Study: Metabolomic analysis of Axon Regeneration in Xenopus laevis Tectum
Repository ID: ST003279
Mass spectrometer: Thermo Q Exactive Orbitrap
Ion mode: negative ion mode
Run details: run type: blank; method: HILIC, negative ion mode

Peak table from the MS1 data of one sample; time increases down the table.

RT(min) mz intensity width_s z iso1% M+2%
4.28 310.8580 1.4e3 19 - - -
4.28 144.9423 1.2e3 23 - - -
4.28 162.8166 1.1e3 33 - - -
4.28 87.7195 8.9e2 12 - - -
4.31 197.8823 1.6e3 31 - - -
4.35 219.8550 1.9e4 22 - - -
4.35 221.8521 1.8e4 27 - - -
4.35 211.8305 2.9e3 77 - - -
4.35 307.7728 1.8e3 26 - - -
4.35 217.8597 1.4e3 19 - - -
4.35 188.9712 1.2e3 23 - - -
4.35 183.8889 8.8e2 24 - - -
4.38 197.8028 1.3e4 29 - - -
4.38 199.7997 5.5e3 17 - - -
4.38 305.7757 2.3e3 41 - - -
4.38 164.8312 1.5e3 30 - - -
4.38 400.9095 1.1e3 45 - - -
4.38 260.9165 1.1e3 45 - - -
4.41 96.9589 3.1e3 15 - - -
4.44 102.9556 1.3e4 19 - - -
4.44 195.8066 7.6e3 19 - - -
4.44 195.8179 1.8e3 29 - - -
4.44 195.8391 1.0e3 17 - - -
4.44 208.9342 9.6e2 30 - - -
4.47 138.8592 9.1e3 8 - - -
4.47 454.6769 4.4e3 17 - - -
4.47 452.6799 3.2e3 19 - - -
4.47 456.6738 1.8e3 20 - - -
4.47 447.6727 1.7e3 11 - - -
4.47 164.8385 1.6e3 15 - - -
4.47 434.5794 1.5e3 12 - - -
4.47 450.6829 1.4e3 15 - - -
4.47 435.6920 1.2e3 19 - - -
4.47 195.8208 9.7e2 27 - - -
4.47 130.9952 9.3e2 26 - - -
4.47 240.8583 5.7e2 14 - - -
4.47 199.8353 4.7e2 9 - - -
4.50 306.7725 1.9e3 39 - - -
4.54 169.8732 1.5e4 77 - - -
4.54 179.9021 1.5e4 18 - - -
4.54 92.9268 1.3e4 13 - - -
4.54 171.8703 1.1e4 34 - - -
4.54 182.8961 8.7e3 11 - - -
4.54 94.9239 8.0e3 13 - - -
4.54 104.9527 6.3e3 13 - - -
4.54 471.7098 5.8e3 14 - - -
4.54 465.7188 3.3e3 21 - - -
4.54 108.9008 2.7e3 27 - - -
4.54 173.8674 2.6e3 32 - - -
4.54 166.9236 2.3e3 21 - - -
4.54 154.8977 2.2e3 23 - - -
4.54 116.0028 2.2e3 25 - - -
4.54 250.8841 2.1e3 18 - - -
4.54 125.8831 2.1e3 19 - - -
4.54 218.8004 2.0e3 36 - - -
4.54 142.9089 1.8e3 33 - - -
4.54 295.7467 1.7e3 14 - - -
4.54 128.9982 1.6e3 23 - - -
4.54 414.6117 1.5e3 19 - - -
4.54 229.8295 1.5e3 39 - - -
4.54 156.8947 1.5e3 12 - - -
4.54 165.8432 1.5e3 21 - - -
4.54 110.8979 1.5e3 28 - - -
4.54 154.9179 1.4e3 26 - - -
4.54 70.9448 1.4e3 13 - - -
4.54 219.8006 1.3e3 17 - - -
4.54 789.4859 1.1e3 22 - - -
4.54 160.8956 1.0e3 39 - - -
4.54 160.8197 9.9e2 21 - - -
4.54 91.0257 9.7e2 14 - - -
4.54 299.7409 9.5e2 14 - - -
4.54 196.9119 6.5e2 16 - - -
4.57 441.6815 2.0e4 18 1 6 67
4.57 437.6876 1.0e4 16 - - -
4.57 469.7128 8.4e3 19 - - -
4.57 411.6532 7.6e3 14 - - -
4.57 467.7157 6.9e3 18 - - -
4.57 445.6756 5.2e3 14 - - -
4.57 164.9265 4.9e3 32 - - -
4.57 409.6561 3.3e3 14 - - -
4.57 258.8191 3.3e3 16 - - -
4.57 418.6057 3.1e3 19 - - -
4.57 242.9435 2.4e3 81 - - -
4.57 473.7069 2.4e3 14 - - -
4.57 417.6443 2.4e3 18 - - -
4.57 166.8340 1.5e3 21 - - -
4.57 422.5999 9.1e2 14 - - -
4.57 267.9530 9.0e2 39 - - -
4.57 419.6414 7.0e2 11 - - -
4.60 413.6502 9.9e3 18 - - -
4.60 415.6473 6.1e3 18 - - -
4.60 223.8492 5.3e3 26 - - -
4.60 215.8682 4.4e3 50 - - -
4.60 416.6086 3.8e3 21 - - -
4.60 162.8419 3.8e3 23 - - -
4.60 267.8482 2.8e3 28 - - -
4.60 253.8269 2.6e3 19 - - -
4.60 256.8220 2.4e3 19 - - -
4.60 220.7975 2.4e3 38 - - -
4.60 420.6028 2.1e3 21 - - -
4.60 219.8449 1.8e3 17 - - -
4.60 261.8134 1.8e3 26 - - -
4.60 287.7151 1.4e3 25 - - -
4.60 318.7983 1.4e3 24 - - -
4.60 127.8802 1.3e3 29 - - -
4.60 279.8668 1.1e3 34 - - -
4.60 124.8935 9.2e2 24 - - -
4.60 138.9200 8.5e2 15 - - -
4.60 285.7181 7.8e2 16 - - -
4.60 281.8638 7.2e2 31 - - -
4.60 288.7121 7.1e2 11 - - -
4.62 297.7439 1.6e3 27 - - -
4.62 172.8704 1.6e3 17 - - -
4.62 298.7407 1.5e3 33 - - -
4.62 186.8830 1.4e3 37 - - -
4.62 260.8163 7.1e2 8 - - -
4.65 184.8949 5.4e2 29 - - -
4.68 209.8334 1.9e4 26 - - -
4.68 259.8164 1.6e4 14 - - -
4.68 198.8080 1.2e4 7 - - -
4.68 265.8512 4.7e3 19 - - -
4.68 136.9088 4.4e3 26 - - -
4.68 164.8388 4.3e3 21 - - -
4.68 163.8461 4.2e3 40 - - -
4.68 237.8613 3.7e3 45 - - -
4.68 247.8902 3.2e3 48 - - -
4.68 104.9527 3.2e3 13 - - -
4.68 140.9118 2.6e3 8 - - -
4.68 162.9116 2.0e3 23 - - -
4.68 227.8324 1.9e3 35 - - -
4.68 117.9999 1.8e3 19 - - -
4.68 306.9194 1.7e3 33 - - -
4.68 232.9146 1.6e3 31 - - -
4.68 166.8358 1.6e3 12 - - -
4.68 87.7234 1.2e3 21 - - -
4.68 240.9287 1.2e3 25 - - -
4.68 256.9943 9.3e2 19 - - -
4.68 231.9210 9.0e2 26 - - -
4.68 206.9442 8.8e2 30 - - -
4.68 186.9176 8.7e2 18 - - -
4.68 166.8598 7.4e2 19 - - -
4.68 330.9639 7.2e2 21 - - -
4.68 298.8142 6.1e2 53 - - -
4.68 231.8811 5.7e2 24 - - -
4.70 221.8422 1.3e3 35 - - -
4.70 346.6706 1.0e3 30 - - -
4.70 222.7945 9.8e2 36 - - -
4.76 187.8604 9.4e3 12 - - -
4.76 158.9777 1.8e3 19 - - -
4.76 229.8840 1.2e3 31 - - -
4.76 306.8460 1.1e3 23 - - -
4.76 295.8201 4.8e2 11 - - -
4.79 82.9529 7.1e3 5 - - -
4.82 197.8893 8.0e2 23 - - -
4.87 180.8990 1.4e4 8 - - -
4.87 217.8653 2.9e3 48 - - -
4.87 68.9944 2.5e3 31 - - -
4.87 244.0957 2.1e3 24 - - -
4.87 249.9639 7.4e2 12 - - -
4.87 122.8931 6.0e2 19 - - -
4.87 288.7125 5.2e2 10 - - -
4.87 374.9068 5.1e2 17 - - -
4.87 228.9629 5.0e2 8 - - -
4.87 117.0182 4.7e2 16 - - -
4.87 188.8607 4.6e2 16 - - -
4.90 132.8668 2.1e4 19 - - -
4.90 789.5359 7.8e2 11 - - -
4.90 308.8430 6.2e2 14 - - -
4.93 180.9724 1.8e4 19 - - -
4.93 189.9310 6.8e3 6 - - -
4.93 128.9585 6.7e3 27 - - -
4.93 162.8418 2.9e3 14 - - -
4.93 191.9313 8.8e2 15 - - -
4.93 421.2270 8.7e2 6 - - -
4.93 296.8171 7.7e2 15 - - -
4.93 277.7597 6.7e2 16 - - -
4.93 295.8202 5.9e2 6 - - -
4.93 258.9914 5.1e2 13 - - -
4.93 181.8380 4.8e2 13 - - -
4.93 278.7565 3.9e2 12 - - -
4.95 102.9556 1.5e4 11 - - -
4.95 92.9268 1.3e4 9 - - -
4.95 105.0182 8.0e3 9 - - -
4.95 104.9527 3.8e3 13 - - -
4.95 239.8584 1.9e3 46 - - -
4.98 134.8650 5.9e3 17 - - -
4.98 268.8012 6.5e2 11 - - -
4.98 121.9429 5.6e2 11 - - -
5.00 180.8990 1.7e4 18 - - -
5.00 190.9279 1.4e4 6 - - -
5.00 179.9021 5.2e3 8 - - -
5.00 150.8857 3.3e3 51 - - -
5.00 260.8161 7.3e2 19 - - -
5.00 305.8491 5.1e2 8 - - -
5.03 162.8403 5.3e3 8 - - -
5.03 108.9008 1.1e3 34 - - -
5.03 87.7258 9.4e2 26 - - -
5.03 254.9057 7.1e2 16 - - -
5.05 104.9527 3.6e3 6 - - -
5.08 87.7242 9.0e2 20 - - -
